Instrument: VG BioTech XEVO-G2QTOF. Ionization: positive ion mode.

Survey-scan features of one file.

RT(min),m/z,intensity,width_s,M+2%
4.01,189.129,7.4e2,2,-
4.01,238.075,6.6e2,2,-
4.01,206.051,9.0e2,2,-
4.07,219.104,7.2e2,2,-
4.12,186.957,9.1e2,4,-
4.19,457.109,8.0e2,2,-
4.20,111.020,8.9e2,3,-
4.24,1075.165,1.0e3,2,-
4.24,363.068,7.6e2,3,-
4.24,225.076,4.6e3,3,-
4.24,176.043,6.6e2,2,-
4.24,208.069,1.0e4,3,-
4.24,719.124,7.4e2,2,-
4.25,341.085,2.9e3,3,-
4.25,323.077,2.4e3,2,-
4.25,379.042,3.2e3,3,-
4.25,735.082,1.2e3,3,-
4.25,207.066,7.4e4,3,-
4.25,175.039,4.9e3,3,-
4.25,340.079,5.0e3,4,-
4.25,358.113,1.2e3,2,-
4.25,679.152,8.6e2,3,-
4.25,698.193,1.0e3,2,-
4.26,648.127,2.3e3,3,10
4.26,209.071,1.7e3,3,-
4.26,182.190,1.3e3,2,-
4.26,383.112,8.3e2,2,-
4.26,517.133,1.2e3,3,-
4.26,647.125,6.6e3,7,-
4.27,339.072,6.8e2,2,-
4.27,469.186,1.4e3,1,-
4.27,147.044,7.4e2,2,-
4.28,469.181,1.5e3,3,-
4.28,464.211,1.2e3,2,-
4.28,441.140,7.6e2,0,-
4.28,436.181,1.8e3,2,-
4.29,379.098,9.7e2,1,-
4.29,239.092,3.2e3,2,-
4.29,441.137,7.2e2,1,-
4.29,457.110,1.6e3,2,-
4.31,335.160,9.2e2,3,-
4.32,353.171,9.6e2,1,-
4.32,358.113,3.7e3,2,-
4.32,395.006,7.7e2,2,-
4.32,735.085,9.8e2,2,-
4.32,359.117,7.7e2,2,-
4.32,209.072,7.6e2,3,-
4.32,436.025,6.7e2,1,-
4.33,339.075,7.6e2,2,-
4.33,379.042,3.0e3,3,-
4.33,325.056,1.5e3,4,-
4.33,435.024,9.6e2,3,-
4.33,386.145,7.7e2,3,-
4.33,380.043,6.6e2,3,-
4.35,469.123,6.9e2,1,-
4.39,110.022,6.9e2,1,-
4.41,178.036,1.9e3,3,-
4.42,217.108,8.0e2,3,-
4.42,114.037,1.1e3,3,-
4.43,111.020,9.1e2,4,-
4.44,647.124,1.4e3,7,-
4.46,191.142,8.3e2,1,-
4.46,335.064,9.0e2,2,-
4.46,207.139,9.2e2,3,-
4.46,335.060,8.2e2,2,-
4.47,647.116,8.6e2,2,-
4.47,191.144,1.1e3,1,-
4.49,237.113,8.3e2,2,-
4.59,647.121,9.5e2,1,-
4.60,111.022,7.4e2,1,-
4.61,237.112,7.0e2,3,-
4.63,209.155,7.6e2,2,-
4.63,209.153,7.8e2,1,-
4.64,191.142,1.0e3,2,-
4.67,576.183,1.2e3,1,-
4.67,207.066,1.3e3,3,-
4.68,575.176,4.9e3,3,-
4.68,465.096,2.9e3,3,-
4.68,576.178,1.7e3,3,-
4.77,575.176,7.5e2,0,-
4.93,351.110,1.0e3,1,-
4.93,369.118,5.8e3,3,-
4.94,207.065,2.0e3,3,-
4.94,592.176,6.8e2,2,-
4.94,370.120,1.3e3,1,-
4.95,351.106,9.4e2,1,-
4.96,202.125,1.0e3,1,-
4.96,202.127,1.0e3,2,-
5.04,191.144,1.2e3,3,-
5.05,439.199,7.3e2,2,-
5.06,191.142,6.8e2,2,-
5.11,619.278,9.6e2,3,9
5.11,110.021,6.9e2,1,-
5.30,207.066,1.3e3,3,-
5.30,575.176,7.0e2,2,-
5.31,236.115,1.6e3,3,-
5.31,398.164,7.2e2,1,-
5.46,179.109,9.1e2,1,-
5.46,161.097,7.5e2,2,-
5.48,525.199,1.9e3,3,-
5.48,191.144,2.1e3,3,-
5.48,543.209,2.0e3,3,-
5.48,421.186,7.0e2,2,-
5.59,130.967,9.2e2,8,-
5.60,112.017,6.8e2,2,-
5.81,130.966,7.8e2,10,-
5.85,112.018,9.0e2,3,-
6.15,130.966,7.7e2,22,-
6.21,158.962,3.4e3,214,-
6.29,112.018,1.1e3,12,-
6.37,186.957,1.4e3,95,-
6.43,112.018,1.1e3,3,-
6.65,130.966,7.5e2,14,-
6.74,182.985,7.3e2,2,-
6.98,130.966,7.2e2,1,-
7.05,228.197,7.2e2,5,-
7.32,214.090,1.4e3,5,-
7.46,288.288,6.9e2,1,-
7.48,288.291,9.2e2,3,-
7.48,130.967,7.4e2,7,-
7.60,130.967,6.7e2,11,-
7.89,184.987,6.9e2,2,-
8.31,184.986,9.4e2,1,-
8.36,186.955,9.4e2,1,-
8.48,182.985,8.0e2,3,-
8.48,184.986,6.9e2,2,-
8.58,110.020,2.2e3,111,-
8.67,219.175,1.4e3,5,-
8.86,111.522,7.5e2,1,-
8.99,368.302,6.8e2,1,-
9.00,184.986,8.0e2,8,-
9.01,354.285,9.8e2,5,-
9.12,186.957,8.0e2,9,-
9.12,182.986,6.7e2,8,-
9.25,186.957,7.2e2,2,-
9.31,186.956,8.4e2,1,-
9.36,111.521,7.9e2,9,-
9.45,200.201,2.0e3,4,-
9.47,186.956,6.8e2,2,-
9.50,186.956,6.7e2,2,-
9.56,186.955,8.0e2,1,-
9.57,186.957,7.4e2,5,-
9.61,184.987,9.4e2,3,-
9.65,111.521,8.5e2,5,-
9.74,158.959,1.1e3,1,-
9.75,113.017,6.8e2,1,-
9.77,184.985,9.5e2,8,-
9.79,204.139,1.2e3,4,-
9.81,111.522,8.2e2,1,-
9.87,111.524,7.9e2,0,-
10.13,158.961,8.4e2,3,-
10.15,112.519,6.9e2,1,-
10.18,223.992,6.7e2,2,-
10.24,158.962,7.9e2,5,-
10.24,223.989,7.1e2,12,-
10.31,186.982,6.8e2,2,-
10.34,195.994,6.8e2,6,-
10.42,279.160,8.9e2,3,-
10.42,149.024,4.1e3,3,-
10.42,317.115,7.2e2,2,-
10.43,205.086,6.9e2,3,-
10.47,195.994,8.6e2,5,-
10.54,186.983,6.8e2,2,-
10.56,195.995,8.0e2,4,-
10.58,186.984,6.7e2,1,-
10.59,186.981,6.8e2,2,-
10.60,195.993,6.7e2,1,-
10.64,112.018,3.8e3,56,-
10.64,186.984,7.4e2,1,-
10.64,139.988,9.8e2,6,-
10.65,223.989,1.6e3,16,-
10.65,184.986,1.7e3,24,-
10.65,111.521,1.2e3,8,-
10.66,195.995,8.1e2,6,-
10.66,111.020,8.3e3,65,-
10.66,112.519,7.6e2,4,-
10.67,113.017,7.5e2,3,-
10.68,182.963,1.2e3,10,-
10.73,184.985,7.9e2,1,-
10.89,692.618,8.8e2,1,18
10.90,570.595,7.5e2,2,-
10.90,639.284,1.0e3,3,-
10.91,199.170,2.0e3,2,-
10.91,111.117,1.4e3,2,-
10.91,403.233,9.9e2,2,-
10.92,598.630,2.1e3,2,-
10.93,279.160,6.6e2,2,-
10.94,607.255,2.5e3,1,10
10.94,354.291,7.5e2,1,-
10.94,606.246,7.6e2,1,-
10.94,170.098,7.1e2,3,-
10.95,526.427,8.1e2,1,-
10.96,170.096,9.6e2,2,-
10.96,338.342,1.2e3,3,-
10.96,694.406,1.2e3,2,-
10.96,626.664,1.1e3,3,-
10.96,738.430,8.1e2,2,-
10.96,279.095,1.0e3,10,-
10.97,228.233,8.9e2,2,-
10.97,354.285,8.1e2,4,-
